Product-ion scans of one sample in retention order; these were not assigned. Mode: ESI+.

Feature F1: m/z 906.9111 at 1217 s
158.968 (15)
216.927 (5)
226.959 (100)
228.971 (4)
294.950 (8)
362.936 (42)
430.930 (44)
431.914 (7)
467.234 (4)
498.914 (18)
566.871 (9)
566.909 (11)

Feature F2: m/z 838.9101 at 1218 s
158.973 (14)
226.956 (100)
227.947 (4)
294.945 (14)
362.928 (48)
430.916 (45)
498.909 (14)
566.895 (5)

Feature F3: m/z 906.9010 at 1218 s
158.966 (19)
158.994 (6)
226.954 (100)
281.063 (4)
294.945 (8)
355.056 (5)
362.936 (45)
430.920 (55)
430.990 (11)
431.045 (5)
431.915 (4)
431.936 (4)
498.876 (9)
498.918 (20)
566.904 (15)
634.848 (4)
634.904 (8)

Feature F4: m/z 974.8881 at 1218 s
158.976 (16)
200.939 (6)
216.908 (8)
226.955 (100)
294.943 (11)
362.935 (61)
430.922 (57)
431.907 (13)
498.877 (24)
499.908 (10)
566.815 (7)
566.850 (6)
566.897 (22)
634.875 (17)
634.914 (10)
702.866 (7)
707.161 (7)
838.883 (6)

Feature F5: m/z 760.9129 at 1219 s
131.005 (6)
158.966 (21)
200.944 (13)
216.923 (45)
218.914 (12)
218.929 (14)
226.958 (100)
284.915 (10)
336.942 (6)
352.894 (26)
353.014 (6)
354.897 (11)
362.939 (17)
363.936 (6)
420.882 (16)
430.883 (6)
430.936 (8)
691.520 (7)

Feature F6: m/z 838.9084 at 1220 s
158.961 (14)
158.977 (12)
226.950 (100)
294.954 (14)
362.938 (50)
430.887 (22)
430.946 (24)
498.873 (9)
498.920 (6)
566.866 (5)
566.905 (7)

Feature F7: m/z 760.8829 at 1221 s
158.961 (32)
200.958 (7)
216.927 (68)
218.931 (13)
226.951 (100)
226.999 (9)
227.964 (7)
284.911 (14)
284.964 (10)
294.927 (11)
296.990 (7)
352.898 (45)
362.969 (7)
422.871 (10)
430.924 (16)
472.953 (8)
488.866 (7)
559.029 (7)

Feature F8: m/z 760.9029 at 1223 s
95.084 (10)
158.967 (18)
165.010 (9)
216.100 (12)
216.922 (46)
218.918 (26)
223.037 (9)
226.950 (100)
242.938 (9)
268.990 (9)
270.956 (9)
282.974 (9)
336.932 (9)
352.900 (42)
420.885 (11)
430.917 (15)
488.842 (9)
558.855 (9)

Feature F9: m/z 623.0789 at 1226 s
158.966 (15)
285.946 (12)
352.894 (13)
393.983 (25)
413.954 (15)
414.003 (28)
415.979 (23)
456.001 (25)
457.966 (15)
475.958 (13)
475.996 (33)
477.976 (39)
478.989 (13)
540.004 (100)
540.042 (93)
540.163 (14)
541.008 (18)
558.024 (24)

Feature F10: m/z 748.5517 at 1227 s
95.080 (39)
140.073 (38)
164.004 (36)
164.020 (42)
167.975 (61)
226.951 (35)
247.252 (38)
271.992 (37)
301.217 (40)
393.211 (32)
415.219 (35)
427.232 (100)
492.214 (53)
492.245 (59)
589.526 (65)
590.533 (44)
611.482 (53)
709.499 (57)

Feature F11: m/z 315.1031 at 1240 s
97.033 (10)
111.037 (8)
122.069 (9)
134.050 (8)
135.031 (35)
152.059 (100)
153.044 (29)
158.113 (6)
165.021 (7)
178.015 (7)
180.883 (9)
202.023 (6)
213.851 (8)
225.054 (8)
230.921 (7)
249.876 (8)
251.096 (7)
260.945 (7)

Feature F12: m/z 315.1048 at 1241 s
135.036 (18)
136.058 (5)
152.057 (100)
153.049 (20)
176.040 (4)
188.871 (4)
194.904 (5)
224.143 (5)
231.136 (4)
233.003 (4)
247.008 (5)
249.904 (4)
253.074 (4)
257.976 (5)
268.003 (5)
295.190 (6)

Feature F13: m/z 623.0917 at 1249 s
269.937 (8)
289.947 (9)
291.941 (6)
331.957 (13)
333.948 (7)
351.972 (10)
393.974 (21)
413.979 (14)
415.982 (19)
455.997 (25)
457.992 (7)
476.008 (25)
477.995 (38)
479.009 (6)
540.015 (100)
541.020 (12)
558.028 (25)
559.023 (6)

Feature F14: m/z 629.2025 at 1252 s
97.031 (32)
112.050 (5)
135.038 (4)
152.058 (100)
152.091 (5)
153.057 (10)
181.057 (10)
223.134 (5)
279.151 (6)
309.039 (8)
414.919 (5)
442.425 (5)
451.041 (5)
475.061 (5)
478.123 (17)
501.701 (5)
502.940 (5)
567.205 (5)

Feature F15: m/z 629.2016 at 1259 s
97.029 (27)
98.037 (7)
112.054 (11)
152.058 (100)
155.086 (7)
181.046 (8)
201.124 (7)
230.134 (7)
248.129 (7)
309.059 (7)
327.032 (11)
478.086 (11)
478.119 (18)
478.980 (9)
536.620 (8)
541.513 (7)
543.690 (8)
611.183 (8)

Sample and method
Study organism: Colostethus panamansis
Instrument: maXis
Sample: setting: ventral skin; medium: R2A broth; extract: ethyl acetate
Data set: 3D molecular cartography of the Panamanian rocket frog Colostethus panamansis (Dendrobatidae)
Keywords: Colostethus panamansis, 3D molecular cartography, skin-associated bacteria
